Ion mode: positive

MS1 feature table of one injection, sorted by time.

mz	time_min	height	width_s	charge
117.938	0.45	1.4e1	6	-
154.969	0.47	6.1e0	3	-
145.968	0.47	6.8e0	3	-
156.964	0.49	8.1e0	4	-
101.048	0.49	4.1e0	3	-
130.969	0.50	3.7e1	6	-
139.967	0.51	8.1e0	2	-
146.942	0.51	8.1e0	4	-
139.028	0.51	5.6e0	10	-
111.032	0.52	8.1e0	5	-
115.965	0.52	7.1e0	3	-
186.958	0.52	2.3e1	5	-
105.961	0.52	3.1e0	5	-
112.961	0.55	9.1e0	5	-
117.937	0.56	1.3e1	2	-
102.091	0.56	6.1e0	8	-
128.954	0.57	3.1e1	6	-
142.966	0.59	1.5e1	4	-
115.969	0.59	5.1e0	4	-
149.960	0.60	8.1e0	6	-
241.890	0.60	5.1e0	5	-
258.884	0.61	1.0e1	3	-
186.966	0.63	2.5e1	5	-
114.976	0.63	9.1e0	5	-
112.960	0.63	8.1e0	4	-
154.964	0.63	7.1e0	3	-
145.934	0.64	2.2e1	4	-
130.971	0.66	3.0e1	6	-
112.113	0.66	7.1e0	3	-
146.168	0.67	2.5e1	5	-
330.854	0.70	3.6e1	3	-
133.002	0.70	2.6e1	4	-
525.912	0.70	2.6e1	3	-
611.893	0.70	1.8e1	3	-
101.029	0.70	1.1e1	3	-
270.956	0.71	3.8e1	4	-
703.795	0.71	3.7e1	3	-
674.836	0.71	3.5e1	3	-
170.072	0.71	2.3e1	4	-
398.839	0.71	2.1e1	3	-
130.025	0.72	3.1e1	3	-
123.043	0.72	2.5e1	4	-
152.040	0.72	2.3e1	3	-
110.268	0.72	1.9e1	3	-
149.959	0.72	1.8e1	3	-
116.990	0.72	1.7e1	4	-
151.953	0.72	1.4e1	3	-
117.952	0.73	2.6e1	3	-
232.935	0.73	2.1e1	2	-
1235.467	0.78	2.9e1	3	-
176.893	0.84	2.0e1	2	-
120.068	0.85	3.7e1	3	-
177.065	0.85	3.7e1	4	-
306.148	0.85	8.1e0	2	-
109.030	0.86	8.1e0	4	-
462.197	0.93	3.2e1	4	-
112.054	0.94	3.7e1	3	-
109.033	0.94	3.4e1	3	-
1067.342	0.94	3.0e1	3	-
1043.381	0.94	2.7e1	3	-
367.115	0.94	2.5e1	5	-
152.058	0.95	3.0e1	3	-
115.042	0.95	3.0e1	4	-
106.053	0.96	1.0e1	8	-
776.113	0.96	3.0e1	2	-
531.078	0.97	3.6e1	3	-
519.004	0.97	1.1e1	5	-
105.114	0.97	9.1e0	7	-
553.054	0.98	2.4e1	4	-
147.081	1.00	3.1e1	8	-
161.050	1.01	8.5e0	5	-
495.014	1.02	3.0e1	5	-
175.128	1.02	5.6e0	4	-
396.038	1.04	3.4e1	6	-
532.979	1.04	8.1e0	3	-
230.995	1.05	2.2e1	6	-
285.918	1.05	1.3e1	5	-
315.910	1.05	8.2e0	2	-
152.061	1.05	5.1e0	4	-
113.967	1.06	1.1e1	4	-
535.069	1.06	5.1e0	3	-
185.010	1.07	2.4e1	6	-
130.969	1.07	9.1e0	3	-
110.008	1.07	4.1e0	3	-
361.998	1.08	1.7e1	4	-
115.047	1.09	1.9e1	4	-
189.041	1.09	1.8e1	8	-
393.990	1.10	2.0e1	3	-
348.072	1.11	1.7e1	5	-
348.081	1.12	1.9e1	4	-
333.967	1.12	1.1e1	4	-
159.942	1.12	7.1e0	5	-
114.971	1.12	6.1e0	4	-
363.009	1.13	2.3e1	4	-
265.030	1.13	1.3e1	5	-
363.996	1.13	6.1e0	5	-
143.028	1.14	7.1e0	3	-
245.972	1.14	4.1e0	5	-
127.040	1.16	1.1e1	5	-
216.991	1.16	4.1e0	4	-
175.123	1.16	3.0e0	4	-
113.971	1.17	1.0e1	6	-
113.966	1.18	2.3e1	8	-
105.115	1.18	3.0e0	4	-
158.966	1.18	2.0e1	7	-
105.115	1.20	3.0e0	4	-
140.962	1.20	3.0e0	3	-
147.081	1.21	1.5e1	5	-
382.091	1.22	2.0e1	5	-
115.971	1.22	5.1e0	3	-
643.169	1.22	5.1e0	5	-
110.011	1.22	4.4e0	3	-
161.969	1.22	2.0e0	4	-
276.003	1.23	2.1e1	5	-
456.030	1.24	6.1e0	4	-
171.027	1.24	3.0e0	4	-
152.062	1.25	2.3e1	3	-
111.028	1.25	7.1e0	4	-
130.050	1.27	1.6e1	8	-
136.063	1.27	1.3e1	2	-
139.030	1.28	5.1e0	5	-
460.211	1.29	1.5e1	3	-
127.039	1.29	1.2e1	6	-
346.996	1.29	9.1e0	6	-
111.040	1.29	5.1e0	6	-
115.042	1.29	1.9e1	7	-
301.993	1.29	6.1e0	4	-
485.131	1.30	2.4e1	3	-
128.957	1.30	2.1e1	12	-
130.056	1.30	1.8e1	5	-
112.053	1.30	1.6e1	3	-
175.033	1.31	3.0e0	5	-
304.159	1.32	4.1e0	4	-
130.967	1.33	1.8e1	8	-
439.010	1.33	3.0e0	4	-
141.966	1.34	3.7e1	10	-
320.143	1.34	5.0e0	5	-
149.068	1.34	3.0e0	3	-
104.107	1.34	2.4e1	2	-
130.973	1.34	1.8e1	5	-
142.965	1.34	8.2e0	7	-
277.034	1.35	2.8e1	4	-
222.069	1.35	1.2e1	3	-
403.987	1.35	5.1e0	5	-
125.020	1.39	7.9e0	5	-
297.085	1.39	4.1e0	5	-
131.041	1.39	3.0e0	4	-
113.969	1.40	2.2e1	9	-
229.150	1.40	3.0e0	6	-
273.950	1.40	1.2e1	3	-
344.153	1.40	6.1e0	3	-
302.972	1.41	1.0e1	5	-
115.966	1.41	5.1e0	5	-
231.015	1.42	1.1e1	2	-
104.057	1.43	2.0e1	5	-
143.959	1.43	8.2e0	4	-
382.084	1.43	5.3e0	5	-
307.006	1.43	5.1e0	2	-
130.009	1.45	5.1e0	5	-
125.026	1.46	3.6e1	5	-
118.091	1.46	8.9e0	5	-
461.988	1.47	3.2e1	4	-
123.008	1.47	1.5e1	4	-
247.044	1.47	6.1e0	5	-
149.021	1.47	4.1e0	6	-
123.014	1.48	1.9e1	4	-
446.995	1.48	1.8e1	3	-
338.587	1.49	1.6e1	4	-
428.027	1.49	5.1e0	4	-
436.989	1.50	8.1e0	4	-
116.071	1.50	7.1e0	3	-
335.945	1.51	2.6e1	5	-
407.031	1.51	2.5e1	3	-
106.051	1.51	7.1e0	2	-
322.095	1.51	3.4e1	7	-
263.967	1.51	2.4e1	3	-
201.963	1.52	2.5e1	5	-
175.117	1.52	1.5e1	3	-
188.097	1.54	1.7e1	3	-
145.935	1.54	6.1e0	3	-
113.970	1.55	2.6e1	3	-
147.078	1.55	6.0e0	6	-
112.953	1.56	3.0e0	7	-
208.941	1.56	2.0e0	3	-
304.177	1.56	2.0e0	4	-
104.109	1.58	7.5e0	3	-
128.954	1.60	2.8e1	17	-
111.007	1.60	7.1e0	4	-
256.130	1.61	1.4e1	2	-
158.013	1.61	8.1e0	5	-
361.971	1.61	7.1e0	5	-
114.973	1.62	1.0e1	8	-
115.969	1.62	7.1e0	4	-
187.945	1.62	4.1e0	4	-
143.956	1.63	1.7e1	4	-
102.096	1.64	9.0e0	5	-
106.995	1.64	2.0e0	4	-
130.970	1.65	2.6e1	5	-
121.070	1.65	1.9e1	2	-
195.922	1.65	4.1e0	2	-
229.155	1.67	9.1e0	5	-
696.106	1.67	5.1e0	4	-
182.082	1.67	1.5e1	6	-
145.933	1.67	1.1e1	6	-
149.958	1.68	4.1e0	5	-
101.951	1.68	3.0e0	4	-
156.967	1.68	3.0e0	5	-
202.957	1.70	6.1e0	4	-
130.972	1.71	2.2e1	4	-
365.127	1.71	3.0e0	5	-
124.048	1.73	1.9e1	4	-
121.067	1.73	1.6e1	4	-
139.971	1.73	5.3e0	3	-
179.065	1.73	4.1e0	3	-
127.042	1.73	1.1e1	7	-
145.933	1.76	1.2e1	8	-
145.978	1.76	3.0e0	4	-
104.111	1.77	6.1e0	4	-
179.055	1.77	2.0e0	5	-
102.014	1.78	4.1e0	6	-
149.955	1.78	4.1e0	2	-
172.058	1.79	6.1e0	5	-
140.996	1.79	6.1e0	5	-
143.966	1.80	1.5e1	4	-
107.952	1.80	9.1e0	2	-
643.174	1.81	3.1e1	4	-
348.070	1.81	1.0e1	4	-
130.054	1.82	3.0e1	3	1
514.127	1.82	1.7e1	4	-
186.961	1.83	1.8e1	3	-
154.987	1.83	6.2e0	4	-
193.933	1.83	4.1e0	5	-
387.062	1.84	2.0e0	3	-
171.150	1.84	3.0e0	3	-
427.090	1.84	2.0e0	4	-
130.970	1.85	2.9e1	9	-
241.157	1.85	2.2e1	3	-
615.162	1.87	2.5e1	3	-
381.081	1.87	8.1e0	4	-
230.160	1.87	6.1e0	5	-
119.053	1.88	3.2e1	4	-
298.574	1.88	2.2e1	3	-
538.134	1.88	2.1e1	7	-
199.948	1.89	1.1e1	3	-
115.967	1.89	6.1e0	7	-
131.051	1.89	4.1e0	6	-
269.169	1.89	3.4e1	4	-
215.974	1.89	1.2e1	3	-
276.070	1.89	6.1e0	3	-
201.116	1.90	3.0e0	5	-
169.988	1.90	3.0e0	5	-
319.989	1.92	6.1e0	2	-
142.960	1.92	3.0e0	8	-
169.017	1.93	3.3e1	4	-
349.071	1.95	2.8e1	3	-
291.989	1.95	2.0e0	4	-
179.067	1.97	3.0e0	4	-
247.133	1.99	2.2e1	2	-
270.122	2.00	2.9e1	4	-
145.054	2.00	4.1e0	5	-
100.513	2.00	5.1e0	6	-
649.210	2.00	4.1e0	5	-
102.013	2.01	6.1e0	2	-
116.073	2.02	1.4e1	5	-
186.955	2.05	1.4e1	3	-
115.964	2.06	6.8e0	4	-
145.934	2.07	1.2e1	5	-
110.023	2.08	5.1e0	8	-
102.020	2.09	7.1e0	3	-
307.083	2.10	1.3e1	5	-
241.161	2.11	2.0e1	6	-
334.164	2.12	3.3e1	3	-
186.960	2.12	2.0e1	5	-
158.009	2.12	1.3e1	5	-
166.094	2.12	5.1e0	4	-
114.973	2.13	1.7e1	7	-
202.959	2.14	6.1e0	3	-
193.934	2.16	5.1e0	2	-
110.018	2.16	5.1e0	6	-
514.109	2.16	3.0e0	6	-
128.955	2.16	3.4e1	21	-
314.195	2.16	3.0e0	3	-
142.960	2.17	5.1e0	3	-
101.047	2.17	3.0e0	3	-
479.128	2.19	7.1e0	4	-
120.082	2.19	4.1e0	6	-
104.106	2.19	3.0e0	4	-
481.103	2.20	1.8e1	4	-
111.024	2.20	1.2e1	8	-
568.153	2.21	3.9e1	4	-
112.964	2.21	7.7e0	4	-
175.093	2.21	6.1e0	4	-
348.062	2.22	9.1e0	3	-
236.949	2.22	4.1e0	3	-
145.049	2.27	5.2e0	3	-
351.112	2.27	6.1e0	4	-
113.969	2.28	3.2e1	5	-
239.108	2.29	1.3e1	3	-
143.962	2.30	9.6e0	7	-
158.004	2.31	1.3e1	6	-
114.975	2.31	1.1e1	8	-
140.051	2.32	9.1e0	5	-
102.093	2.33	9.1e0	5	-
100.514	2.33	4.1e0	4	-
132.105	2.33	4.1e0	4	-
286.142	2.33	1.4e1	4	-
100.509	2.33	6.1e0	6	-
130.968	2.34	3.6e1	3	-
110.019	2.35	8.1e0	3	-
314.183	2.35	7.1e0	6	-
162.023	2.36	6.1e0	2	-
111.022	2.37	1.5e1	7	-
116.073	2.37	4.1e0	4	-
215.144	2.38	1.3e1	4	-
120.085	2.38	5.7e0	3	-
217.159	2.38	2.3e1	4	-
158.009	2.39	1.6e1	4	-
271.083	2.41	6.1e0	2	-
195.928	2.42	4.1e0	4	-
328.197	2.43	1.5e1	3	-
156.968	2.43	7.1e0	4	-
159.971	2.44	8.1e0	6	-
100.511	2.44	7.1e0	4	-
171.993	2.44	6.3e0	4	-
247.138	2.45	3.2e1	4	-
143.035	2.47	2.0e0	5	-
106.999	2.48	2.0e0	5	-
111.985	2.49	8.1e0	5	-
156.975	2.50	4.1e0	3	-
116.081	2.51	4.4e0	4	-
299.064	2.53	2.0e0	5	-
139.026	2.54	5.1e0	3	-
149.059	2.55	2.4e1	3	-
107.048	2.55	1.4e1	4	-
167.423	2.55	3.0e0	4	-
338.100	2.56	1.5e1	7	-
119.054	2.56	2.0e0	4	-
101.048	2.57	4.1e0	6	-
100.508	2.58	6.1e0	6	-
159.968	2.59	6.1e0	8	-
311.128	2.60	2.4e1	3	-
158.009	2.60	2.0e1	12	-
179.071	2.60	1.0e1	4	-
111.992	2.60	5.3e0	8	-
110.021	2.60	8.1e0	3	-
339.078	2.61	3.0e0	4	-
156.969	2.62	6.1e0	7	-
130.967	2.63	3.6e1	5	-
141.960	2.63	3.6e1	3	-
128.955	2.63	3.5e1	5	-
222.076	2.63	7.1e0	3	-
159.968	2.64	6.1e0	8	-
169.050	2.65	2.2e1	3	-
391.194	2.66	3.0e0	4	-
597.168	2.66	2.0e0	5	-
382.186	2.66	1.6e1	4	-
158.006	2.67	1.4e1	10	-
139.027	2.67	7.0e0	4	-
132.099	2.67	6.8e0	5	-
117.941	2.69	6.9e0	7	-
422.165	2.71	1.9e1	6	-
221.129	2.71	3.1e1	2	-
422.173	2.71	9.1e0	4	-
172.002	2.73	6.1e0	4	-
318.179	2.73	5.1e0	4	-
186.956	2.75	2.1e1	8	-
117.933	2.76	1.0e1	3	-
100.509	2.76	6.1e0	5	-
144.992	2.76	2.0e0	5	-
111.022	2.77	1.9e1	15	-
130.968	2.77	3.7e1	5	-
173.087	2.77	2.0e0	3	-
111.987	2.78	1.0e1	11	-
159.029	2.78	1.0e1	3	-
187.961	2.78	3.0e0	4	-
322.220	2.79	1.0e1	3	-
112.018	2.79	8.0e0	5	-
102.011	2.79	4.1e0	3	-
112.963	2.80	1.1e1	9	-
124.956	2.80	2.0e0	4	-
112.523	2.82	2.0e0	3	-
130.972	2.84	3.4e1	5	-
219.055	2.85	3.0e1	2	-
111.518	2.87	4.1e0	3	-
234.031	2.87	3.0e0	6	-
202.946	2.88	3.0e0	4	-
110.023	2.90	9.1e0	4	-
115.965	2.91	9.1e0	8	-
275.891	2.91	3.0e0	5	-
319.148	2.93	3.3e1	4	-
186.961	2.93	3.2e1	5	-
158.004	2.93	1.1e1	3	-
102.015	2.93	9.4e0	5	-
116.080	2.93	3.0e0	5	-
314.191	2.94	1.6e1	3	-
114.974	2.94	1.2e1	4	-
112.963	2.94	6.1e0	6	-
343.203	2.94	5.1e0	5	-
419.206	2.97	2.0e0	5	-
139.032	2.98	6.1e0	6	-
